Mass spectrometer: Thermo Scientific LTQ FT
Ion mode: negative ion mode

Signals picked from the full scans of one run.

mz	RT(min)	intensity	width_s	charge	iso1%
957.211	74.97	3.1e3	17	1	31
701.158	74.97	2.6e3	22	-	-
284.897	75.13	2.5e3	304	-	-
461.296	75.13	2.0e3	149	-	-
441.254	75.17	3.3e3	17	-	-
765.170	75.21	3.0e3	29	-	-
651.414	75.25	2.3e3	12	-	-
477.327	75.29	6.2e3	305	-	-
726.400	75.41	3.5e3	50	-	-
829.184	75.41	3.1e3	28	-	-
941.539	75.41	2.9e3	17	1	46
753.362	75.41	2.2e3	105	-	-
564.333	75.45	9.0e3	65	1	22
756.484	75.45	4.1e3	238	-	-
1050.302	75.45	3.3e3	82	-	-
738.300	75.49	1.9e3	62	-	-
893.197	75.53	3.0e3	28	-	-
768.370	75.61	2.9e3	9	-	-
1054.489	75.61	2.7e3	9	-	-
993.335	75.61	1.9e3	9	-	-
756.573	75.61	1.9e3	77	1	28
819.368	75.65	7.8e3	12	1	36
741.351	75.65	5.6e3	14	1	37
293.180	75.73	9.5e3	14	1	13
791.536	75.73	3.6e3	57	-	-
957.211	75.73	2.5e3	28	-	-
705.458	75.73	2.5e3	50	-	-
723.384	75.73	2.4e3	7	-	-
1011.310	75.73	2.4e3	21	-	-
866.308	75.73	2.2e3	48	-	-
704.455	75.88	6.8e3	55	-	-
630.964	75.92	1.1e4	22	1	14
694.961	75.92	5.9e3	24	-	-
464.909	75.92	5.8e3	1167	-	-
755.359	75.92	2.5e3	65	-	-
986.621	75.96	3.5e3	46	-	-
755.570	75.96	3.5e3	127	-	-
463.275	75.96	2.0e3	403	-	-
519.338	76.13	1.3e4	392	-	-
160.957	76.13	9.4e3	77	1	11
659.550	76.13	2.3e3	72	1	68
697.299	76.13	2.2e3	60	1	59
459.371	76.13	2.0e3	144	-	-
690.581	76.13	2.0e3	36	-	-
533.390	76.17	1.2e4	229	1	32
757.320	76.17	6.3e3	79	1	52
985.618	76.17	6.2e3	48	-	-
677.553	76.17	6.1e3	74	1	52
753.363	76.17	3.7e3	34	1	46
593.358	76.17	3.2e3	207	1	44
749.504	76.17	2.9e3	63	1	40
739.310	76.17	2.3e3	70	-	-
689.499	76.21	1.1e4	520	-	-
679.343	76.21	4.8e3	55	1	41
222.957	76.21	4.6e3	236	-	-
282.900	76.21	4.2e3	334	-	-
623.279	76.21	3.8e3	125	-	-
990.690	76.21	3.5e3	48	1	61
797.548	76.21	3.1e3	39	1	44
704.572	76.21	3.0e3	46	-	-
625.276	76.21	2.6e3	79	-	-
258.856	76.21	2.2e3	63	-	-
920.602	76.21	2.1e3	36	-	-
831.340	76.21	2.0e3	70	-	-
1051.297	76.25	4.9e3	361	-	-
641.576	76.25	4.4e3	84	1	47
506.847	76.25	2.1e3	65	-	-
892.324	76.25	1.9e3	82	-	-
462.912	76.29	1.3e4	1177	-	-
502.853	76.29	1.0e4	155	1	15
460.915	76.29	9.3e3	1182	-	-
500.855	76.29	5.6e3	115	1	18
318.859	76.29	2.5e3	122	-	-
316.861	76.29	2.2e3	137	-	-
701.544	76.29	2.1e3	34	1	44
475.165	76.45	5.1e3	12	-	-
344.853	76.48	1.6e4	7	-	-
804.682	76.48	1.5e4	5	-	-
582.753	76.48	1.2e4	5	-	-
322.900	76.48	1.1e4	10	-	-
514.818	76.48	7.5e3	5	-	-
508.828	76.48	6.7e3	7	-	-
584.751	76.48	6.4e3	7	-	-
831.200	76.48	6.1e3	10	-	-
806.684	76.48	4.5e3	10	-	-
494.780	76.48	3.1e3	7	-	-
492.780	76.48	3.0e3	7	-	-
260.853	76.48	2.6e3	39	-	-
320.903	76.51	1.7e4	12	-	-
685.270	76.51	1.4e4	13	1	31
540.854	76.51	1.2e4	15	-	-
346.850	76.51	7.5e3	10	-	-
520.815	76.51	6.4e3	11	-	-
348.849	76.51	5.8e3	10	-	-
688.782	76.51	5.7e3	11	-	-
494.034	76.51	5.2e3	10	-	-
542.851	76.51	5.0e3	11	-	-
276.913	76.51	3.3e3	7	-	-
368.887	76.51	3.2e3	13	-	-
627.752	76.51	3.0e3	10	-	-
